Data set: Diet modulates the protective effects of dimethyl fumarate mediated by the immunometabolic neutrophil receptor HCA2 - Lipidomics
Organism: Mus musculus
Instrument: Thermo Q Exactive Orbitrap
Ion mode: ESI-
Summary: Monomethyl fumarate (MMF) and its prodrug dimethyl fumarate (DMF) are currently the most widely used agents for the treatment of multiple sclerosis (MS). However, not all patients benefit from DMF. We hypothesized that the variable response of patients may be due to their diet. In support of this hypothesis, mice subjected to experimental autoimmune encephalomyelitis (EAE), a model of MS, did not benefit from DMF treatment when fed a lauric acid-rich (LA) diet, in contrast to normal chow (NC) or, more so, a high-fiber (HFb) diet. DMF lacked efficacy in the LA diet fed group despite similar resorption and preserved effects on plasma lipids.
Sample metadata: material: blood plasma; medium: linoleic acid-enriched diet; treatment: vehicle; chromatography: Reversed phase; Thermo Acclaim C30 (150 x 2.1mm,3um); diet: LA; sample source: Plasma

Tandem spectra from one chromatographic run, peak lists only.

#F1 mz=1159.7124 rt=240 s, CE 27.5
m/z (Th): 91.976, 112.987, 153.015, 283.265, 508.338, 730.508, 866.519
rel_int: 16, 100, 2, 18, 17, 2, 2

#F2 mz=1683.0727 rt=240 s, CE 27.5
m/z (Th): 134.382, 186.030, 201.251, 266.512, 283.265, 508.341, 593.846, 959.517
rel_int: 7, 9, 8, 10, 61, 100, 12, 14

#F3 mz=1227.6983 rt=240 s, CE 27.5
m/z (Th): 91.973, 91.979, 112.987, 508.337, 522.866, 632.859, 748.714, 895.357, 985.076, 1132.816
rel_int: 33, 19, 100, 8, 6, 6, 7, 7, 7, 6

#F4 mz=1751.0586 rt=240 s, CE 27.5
m/z (Th): 195.264, 199.740, 205.646, 228.135, 233.779, 235.610, 241.161, 276.631, 287.210, 390.364, 508.332, 681.647, 796.599, 1261.207
rel_int: 56, 59, 64, 57, 62, 68, 67, 58, 62, 96, 87, 83, 86, 100

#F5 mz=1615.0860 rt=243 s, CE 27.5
m/z (Th): 224.070, 283.265, 508.341
rel_int: 5, 68, 100

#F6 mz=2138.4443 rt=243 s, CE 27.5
m/z (Th): 224.070, 283.264, 284.267, 508.341, 509.345, 568.359
rel_int: 3, 58, 5, 100, 13, 3

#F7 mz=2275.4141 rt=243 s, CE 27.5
m/z (Th): 179.792, 220.992, 235.201, 283.266, 299.629, 382.512, 430.613, 508.341, 917.854, 1081.208
rel_int: 20, 24, 26, 61, 24, 26, 26, 100, 35, 36

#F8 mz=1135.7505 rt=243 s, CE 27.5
m/z (Th): 89.025, 91.974, 91.978, 221.199, 242.883, 283.265, 343.654, 508.339, 653.425, 675.735, 768.289, 829.089
rel_int: 100, 19, 12, 11, 11, 28, 12, 29, 10, 13, 14, 13

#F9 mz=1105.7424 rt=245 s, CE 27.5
m/z (Th): 91.972, 91.978, 191.926, 283.264, 445.277, 508.340, 1002.971, 1007.822
rel_int: 68, 50, 26, 100, 25, 94, 26, 32

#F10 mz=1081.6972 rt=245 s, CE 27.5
m/z (Th): 91.972, 91.978, 144.884, 155.819, 165.851, 243.764, 267.960, 283.264, 290.819, 508.341
rel_int: 30, 50, 12, 14, 14, 13, 14, 74, 17, 100

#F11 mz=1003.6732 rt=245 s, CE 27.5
m/z (Th): 91.974, 196.039, 214.049, 283.218, 283.232, 283.264, 480.310
rel_int: 7, 8, 3, 2, 3, 100, 47

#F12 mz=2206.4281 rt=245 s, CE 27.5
m/z (Th): 156.839, 160.331, 172.677, 182.090, 203.098, 283.265, 459.126, 508.341, 509.342, 701.201, 1133.948, 1275.102, 1421.492
rel_int: 10, 8, 10, 11, 10, 46, 12, 100, 17, 14, 14, 16, 15

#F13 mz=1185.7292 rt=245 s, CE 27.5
m/z (Th): 91.977, 97.966, 112.987, 276.133, 842.338, 916.331
rel_int: 55, 26, 100, 26, 31, 33

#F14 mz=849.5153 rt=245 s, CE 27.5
m/z (Th): 77.990, 91.973, 91.979, 167.110, 200.136, 277.182, 307.778, 427.904, 474.340
rel_int: 16, 100, 58, 24, 16, 45, 20, 18, 18

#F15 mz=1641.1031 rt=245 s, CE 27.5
m/z (Th): 133.587, 147.042, 184.011, 187.215, 204.337, 283.265, 309.280, 508.343, 534.361, 654.585, 806.579, 933.841
rel_int: 15, 14, 17, 20, 16, 75, 49, 100, 67, 25, 31, 30

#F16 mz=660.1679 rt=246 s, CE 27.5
m/z (Th): 68.999, 91.973, 91.979, 148.868, 192.812, 333.313, 510.532, 570.171, 602.167, 607.007, 621.089
rel_int: 24, 92, 30, 21, 21, 25, 24, 38, 100, 28, 23

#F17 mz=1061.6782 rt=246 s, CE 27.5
m/z (Th): 91.976, 283.263, 428.520, 437.738, 480.313, 526.742, 538.315, 709.724, 768.914, 902.357
rel_int: 77, 100, 13, 15, 18, 15, 42, 17, 12, 18

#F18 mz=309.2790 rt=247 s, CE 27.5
m/z (Th): 62.998, 63.955, 78.906, 91.972, 91.977, 97.079, 199.989, 265.324, 309.280
rel_int: 10, 9, 14, 14, 25, 13, 13, 13, 100

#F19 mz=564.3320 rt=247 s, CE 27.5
m/z (Th): 91.971, 91.977, 205.120, 276.253, 279.233, 309.280, 564.333
rel_int: 14, 47, 7, 8, 26, 100, 9

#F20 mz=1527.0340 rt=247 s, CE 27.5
m/z (Th): 167.698, 210.464, 241.505, 283.265, 289.209, 480.312, 545.882, 725.582, 912.838, 984.335
rel_int: 18, 19, 17, 92, 21, 100, 20, 20, 21, 25

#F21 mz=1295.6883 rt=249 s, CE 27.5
m/z (Th): 91.974, 95.017, 112.987, 180.974, 263.999, 313.849, 616.573, 909.008
rel_int: 22, 10, 100, 12, 10, 11, 11, 10

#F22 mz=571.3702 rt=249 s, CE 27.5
m/z (Th): 91.973, 102.134, 127.170, 207.161, 283.266, 284.268, 285.271, 286.274, 368.015, 424.317, 511.348
rel_int: 34, 14, 13, 14, 26, 100, 52, 50, 16, 15, 41

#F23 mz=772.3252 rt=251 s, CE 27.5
m/z (Th): 61.890, 91.974, 112.987, 207.156, 227.261, 261.706, 559.717
rel_int: 21, 100, 67, 25, 25, 26, 30

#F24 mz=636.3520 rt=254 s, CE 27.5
m/z (Th): 91.976, 112.987, 150.857, 183.994, 256.777, 366.063, 531.620
rel_int: 100, 52, 30, 33, 32, 25, 34

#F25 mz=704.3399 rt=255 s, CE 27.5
m/z (Th): 63.999, 74.059, 91.972, 91.978, 95.045, 112.987, 139.169, 205.877, 409.018, 450.391, 689.761
rel_int: 38, 37, 77, 100, 47, 51, 41, 42, 48, 48, 54

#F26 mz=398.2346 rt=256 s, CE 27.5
m/z (Th): 219.171, 309.824, 398.234
rel_int: 2, 2, 100

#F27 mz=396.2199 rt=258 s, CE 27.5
m/z (Th): 57.888, 88.927, 91.972, 91.978, 96.064, 383.126, 396.218
rel_int: 2, 2, 2, 3, 2, 2, 100

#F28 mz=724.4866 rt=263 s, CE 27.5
m/z (Th): 91.972, 91.978, 101.053, 110.009, 122.113, 198.768, 230.950, 328.813, 724.485
rel_int: 11, 14, 5, 5, 5, 6, 7, 6, 100

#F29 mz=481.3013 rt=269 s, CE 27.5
m/z (Th): 91.977, 256.237, 321.253, 409.310, 481.299
rel_int: 12, 8, 6, 12, 100

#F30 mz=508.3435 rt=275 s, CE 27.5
m/z (Th): 69.910, 91.974, 224.070, 283.264, 348.655, 374.097, 508.340
rel_int: 2, 4, 12, 100, 3, 2, 4

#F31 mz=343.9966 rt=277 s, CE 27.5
m/z (Th): 51.925, 91.972, 91.978, 103.922, 158.964, 227.984, 256.016, 300.005, 309.996, 343.995
rel_int: 8, 22, 21, 22, 13, 20, 48, 100, 11, 50

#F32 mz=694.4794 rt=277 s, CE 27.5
m/z (Th): 53.946, 91.975, 224.829, 384.113, 397.735
rel_int: 25, 100, 29, 27, 27

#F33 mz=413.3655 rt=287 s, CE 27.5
m/z (Th): 91.973, 91.978, 175.016, 398.937, 413.364
rel_int: 5, 5, 2, 3, 100

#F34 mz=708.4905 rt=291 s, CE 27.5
m/z (Th): 91.976, 188.201, 255.162, 260.734, 392.393, 494.554, 509.080, 708.488
rel_int: 8, 3, 3, 3, 3, 3, 3, 100

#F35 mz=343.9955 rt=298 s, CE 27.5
m/z (Th): 76.081, 76.085, 91.977, 103.921, 104.929, 136.141, 227.985, 245.994, 256.016, 300.005, 343.996
rel_int: 9, 9, 12, 21, 11, 10, 17, 17, 54, 100, 67

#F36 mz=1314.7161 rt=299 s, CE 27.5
m/z (Th): 91.977, 110.133, 113.026, 158.047, 220.894, 306.083, 309.291, 635.190, 1007.620, 1314.717
rel_int: 64, 10, 13, 18, 10, 100, 11, 11, 28, 58

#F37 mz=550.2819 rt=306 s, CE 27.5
m/z (Th): 61.988, 91.977, 96.961, 465.237, 465.305, 465.375, 550.284
rel_int: 5, 4, 8, 3, 100, 3, 18

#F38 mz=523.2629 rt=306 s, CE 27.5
m/z (Th): 91.977, 96.962, 375.006, 465.238, 465.305, 523.264
rel_int: 3, 4, 3, 2, 100, 16

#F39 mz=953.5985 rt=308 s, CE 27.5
m/z (Th): 91.972, 91.978, 168.944, 196.168, 276.276, 413.693, 465.237, 465.305, 687.307, 860.341, 916.067, 953.600
rel_int: 9, 6, 3, 3, 3, 3, 4, 100, 3, 3, 3, 43

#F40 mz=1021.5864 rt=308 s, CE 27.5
m/z (Th): 84.930, 91.974, 127.923, 465.305, 598.515, 814.964, 873.162, 953.596
rel_int: 8, 28, 7, 100, 9, 10, 10, 73

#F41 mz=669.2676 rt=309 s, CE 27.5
m/z (Th): 72.067, 91.975, 165.034, 166.950, 226.280, 272.084, 465.305, 533.293
rel_int: 4, 18, 4, 4, 4, 4, 100, 11

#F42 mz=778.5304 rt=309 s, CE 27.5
m/z (Th): 66.988, 91.974, 132.022, 195.245, 218.882, 299.351, 465.825, 610.860, 778.529
rel_int: 7, 31, 8, 9, 9, 9, 9, 9, 100

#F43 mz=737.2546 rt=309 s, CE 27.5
m/z (Th): 91.976, 233.807, 271.782, 287.282, 465.305, 482.678, 533.291
rel_int: 20, 4, 4, 5, 100, 4, 18

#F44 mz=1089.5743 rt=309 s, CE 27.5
m/z (Th): 90.910, 91.973, 200.850, 282.012, 308.976, 398.848, 465.304, 953.602
rel_int: 17, 69, 17, 20, 20, 16, 100, 97

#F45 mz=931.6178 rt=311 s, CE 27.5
m/z (Th): 75.032, 91.974, 91.978, 255.218, 465.302, 682.186
rel_int: 55, 98, 75, 70, 100, 74

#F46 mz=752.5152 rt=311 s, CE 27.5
m/z (Th): 56.039, 70.892, 91.973, 148.023, 152.954, 617.696, 752.515
rel_int: 4, 4, 11, 4, 4, 5, 100

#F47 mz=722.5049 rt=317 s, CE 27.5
m/z (Th): 70.055, 89.086, 91.973, 166.204, 166.997, 609.165, 722.503
rel_int: 8, 8, 24, 9, 8, 11, 100

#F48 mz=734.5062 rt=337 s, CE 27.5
m/z (Th): 61.914, 91.975, 193.807, 245.308, 567.915, 643.729, 717.252, 734.503
rel_int: 5, 17, 7, 6, 7, 6, 7, 100

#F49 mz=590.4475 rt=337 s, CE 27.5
m/z (Th): 59.038, 91.973, 207.993, 245.853, 350.237, 365.342, 487.860, 590.447
rel_int: 2, 4, 3, 3, 7, 8, 3, 100

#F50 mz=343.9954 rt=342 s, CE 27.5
m/z (Th): 67.000, 91.974, 91.979, 103.921, 134.108, 158.964, 196.198, 227.985, 256.015, 300.005, 343.996
rel_int: 15, 44, 22, 30, 14, 18, 16, 16, 52, 100, 88

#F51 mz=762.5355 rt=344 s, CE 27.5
m/z (Th): 91.977, 239.170, 247.109, 266.270, 271.957, 458.465, 621.603, 762.536
rel_int: 5, 1, 2, 2, 1, 1, 2, 100

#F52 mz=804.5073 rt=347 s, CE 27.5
m/z (Th): 81.951, 91.976, 736.520, 737.386, 737.523
rel_int: 5, 4, 2, 2, 100

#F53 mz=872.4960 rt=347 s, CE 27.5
m/z (Th): 91.972, 91.978, 258.772, 394.866, 530.847, 736.520, 736.654
rel_int: 4, 7, 3, 2, 2, 100, 4

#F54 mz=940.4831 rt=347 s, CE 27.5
m/z (Th): 91.975, 727.805, 736.520
rel_int: 11, 2, 100

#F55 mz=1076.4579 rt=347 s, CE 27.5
m/z (Th): 80.034, 91.978, 163.889, 736.521
rel_int: 4, 19, 4, 100

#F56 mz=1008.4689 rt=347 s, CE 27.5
m/z (Th): 80.104, 91.973, 91.979, 147.036, 344.705, 525.161, 539.365, 736.383, 736.520, 736.653
rel_int: 3, 7, 5, 3, 3, 3, 4, 4, 100, 6

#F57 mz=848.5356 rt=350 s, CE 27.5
m/z (Th): 91.972, 91.978, 156.190, 276.823, 597.817, 736.522, 763.678
rel_int: 15, 31, 8, 10, 14, 100, 10

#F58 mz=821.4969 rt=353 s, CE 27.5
m/z (Th): 91.977, 178.137, 192.804, 209.218, 525.847, 736.522
rel_int: 62, 10, 9, 9, 9, 100

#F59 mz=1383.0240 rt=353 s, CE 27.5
m/z (Th): 108.923, 288.244, 306.756, 736.525, 737.521, 1296.613
rel_int: 34, 39, 37, 100, 59, 45

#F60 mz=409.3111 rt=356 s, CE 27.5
m/z (Th): 50.958, 68.957, 91.973, 105.897, 409.312
rel_int: 1, 1, 3, 1, 100

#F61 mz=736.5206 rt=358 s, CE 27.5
m/z (Th): 69.893, 91.975, 126.030, 131.986, 348.055, 736.520
rel_int: 1, 4, 1, 1, 1, 100

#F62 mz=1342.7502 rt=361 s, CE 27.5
m/z (Th): 127.006, 213.149, 233.892, 249.006, 306.084, 352.041, 1035.644, 1323.706, 1342.755
rel_int: 44, 41, 41, 37, 100, 48, 54, 44, 75

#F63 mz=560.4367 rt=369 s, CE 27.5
m/z (Th): 91.973, 91.978, 238.726, 314.264, 465.139, 560.436
rel_int: 1, 2, 1, 1, 1, 100

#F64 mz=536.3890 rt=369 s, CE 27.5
m/z (Th): 78.959, 87.063, 91.975, 140.013, 173.134, 199.959, 274.859, 331.970, 339.326, 536.387
rel_int: 30, 4, 14, 100, 5, 5, 6, 6, 10, 82

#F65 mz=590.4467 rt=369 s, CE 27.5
m/z (Th): 91.972, 91.977, 365.343, 570.009, 590.447
rel_int: 3, 5, 3, 2, 100

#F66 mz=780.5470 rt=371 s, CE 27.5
m/z (Th): 84.954, 91.976, 107.846, 366.317, 496.282, 509.789, 780.545
rel_int: 4, 11, 3, 4, 4, 3, 100

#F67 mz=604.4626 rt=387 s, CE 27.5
m/z (Th): 62.977, 91.973, 91.979, 118.018, 152.834, 221.070, 305.351, 350.236, 421.051, 604.462
rel_int: 3, 8, 7, 3, 3, 4, 4, 11, 4, 100

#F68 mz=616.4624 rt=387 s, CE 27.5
m/z (Th): 60.037, 91.974, 243.115, 312.748, 350.237, 491.591, 616.462
rel_int: 3, 8, 3, 3, 100, 3, 30

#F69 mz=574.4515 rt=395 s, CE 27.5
m/z (Th): 63.831, 91.977, 574.452
rel_int: 5, 1, 100

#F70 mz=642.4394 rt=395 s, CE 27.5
m/z (Th): 74.077, 81.939, 91.973, 91.978, 574.452, 630.154
rel_int: 3, 3, 5, 6, 100, 4

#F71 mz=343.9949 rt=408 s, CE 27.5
m/z (Th): 57.938, 91.972, 91.977, 155.071, 175.988, 199.101, 256.016, 300.006, 343.997
rel_int: 18, 38, 59, 21, 21, 24, 77, 100, 82

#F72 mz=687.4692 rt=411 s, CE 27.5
m/z (Th): 74.895, 75.009, 91.974, 98.098, 104.983, 107.056, 112.010, 113.026, 163.025, 199.170, 227.202, 255.233, 535.633
rel_int: 40, 56, 93, 41, 40, 39, 41, 100, 44, 89, 60, 88, 41

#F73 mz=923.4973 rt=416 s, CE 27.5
m/z (Th): 67.058, 91.974, 112.987, 156.913, 180.974, 452.025, 546.634, 854.960
rel_int: 3, 16, 100, 3, 8, 3, 4, 3

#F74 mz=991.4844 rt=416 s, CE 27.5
m/z (Th): 91.973, 91.979, 112.987, 180.974, 248.960, 515.038, 605.589
rel_int: 20, 8, 100, 12, 8, 5, 6

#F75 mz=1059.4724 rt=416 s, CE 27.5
m/z (Th): 91.019, 91.976, 112.987, 152.137, 180.975, 248.961, 266.877, 601.259, 1005.276
rel_int: 7, 45, 100, 7, 23, 19, 8, 9, 8

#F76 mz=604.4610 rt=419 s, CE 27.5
m/z (Th): 62.998, 66.917, 91.974, 150.060, 177.000, 227.944, 256.083, 406.452, 426.207, 584.934, 604.462
rel_int: 2, 2, 8, 3, 3, 3, 4, 3, 3, 3, 100

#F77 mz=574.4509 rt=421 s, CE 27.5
m/z (Th): 50.933, 91.978, 141.888, 163.072, 192.151, 219.102, 440.343, 574.451
rel_int: 2, 5, 2, 2, 2, 2, 3, 100

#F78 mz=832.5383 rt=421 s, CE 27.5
m/z (Th): 84.950, 84.954, 89.025, 91.976, 208.137, 334.346, 420.132, 476.769, 579.862, 764.551, 764.694
rel_int: 3, 6, 2, 8, 2, 2, 2, 2, 2, 100, 3

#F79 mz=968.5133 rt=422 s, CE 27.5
m/z (Th): 91.975, 263.324, 293.215, 293.303, 305.935, 310.348, 764.552, 770.226, 790.537
rel_int: 34, 7, 7, 8, 7, 7, 100, 9, 9

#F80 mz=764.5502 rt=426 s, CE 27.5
m/z (Th): 84.949, 84.954, 91.110, 91.972, 91.978, 303.234, 529.307, 764.551
rel_int: 1, 5, 1, 1, 1, 4, 1, 100

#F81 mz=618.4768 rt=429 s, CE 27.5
m/z (Th): 91.973, 117.017, 152.964, 188.050, 196.789, 224.145, 358.749, 364.254, 367.966, 399.773, 406.262, 506.372, 519.973, 618.478
rel_int: 6, 2, 2, 2, 2, 2, 2, 10, 2, 2, 4, 2, 2, 100

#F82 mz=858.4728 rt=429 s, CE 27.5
m/z (Th): 91.974, 99.046, 112.987, 134.064, 244.950, 346.287, 379.972, 566.627
rel_int: 52, 18, 100, 18, 23, 24, 21, 24

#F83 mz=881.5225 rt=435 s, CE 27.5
m/z (Th): 91.972, 91.978, 112.987, 139.832, 190.827, 223.002, 279.233, 303.234, 398.125, 473.008, 511.514, 866.253, 881.524
rel_int: 15, 15, 100, 9, 8, 10, 18, 14, 8, 8, 10, 9, 16

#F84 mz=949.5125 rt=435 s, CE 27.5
m/z (Th): 71.948, 72.882, 91.974, 107.980, 112.987, 356.701, 525.229, 527.844, 649.843, 657.703, 911.564
rel_int: 12, 11, 55, 12, 100, 13, 13, 12, 12, 15, 15

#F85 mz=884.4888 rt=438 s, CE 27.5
m/z (Th): 72.097, 91.978, 109.852, 112.987, 259.191, 380.181, 387.225, 399.964, 405.114, 465.034, 537.802, 814.007, 821.891, 864.888
rel_int: 24, 79, 28, 100, 29, 25, 25, 29, 27, 25, 30, 29, 27, 26

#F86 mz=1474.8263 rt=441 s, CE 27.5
m/z (Th): 159.920, 419.665, 732.554, 919.598, 1004.401, 1010.308
rel_int: 91, 92, 86, 92, 91, 100

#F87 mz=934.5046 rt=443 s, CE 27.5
m/z (Th): 90.904, 91.972, 91.978, 96.979, 108.067, 112.987, 701.564
rel_int: 15, 24, 36, 13, 14, 100, 16

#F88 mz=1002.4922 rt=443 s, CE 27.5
m/z (Th): 91.974, 95.992, 112.987, 164.037, 742.060
rel_int: 26, 13, 100, 15, 17

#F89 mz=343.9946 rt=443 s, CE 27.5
m/z (Th): 67.022, 91.977, 103.922, 256.016, 300.005, 339.175, 343.995
rel_int: 21, 30, 25, 34, 100, 23, 51

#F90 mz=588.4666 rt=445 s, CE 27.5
m/z (Th): 65.388, 91.977, 588.467
rel_int: 5, 1, 100

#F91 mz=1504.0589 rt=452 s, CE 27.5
m/z (Th): 151.721, 192.214, 227.202, 279.233, 283.557, 516.907, 714.509, 1307.378
rel_int: 7, 5, 32, 100, 6, 6, 25, 9
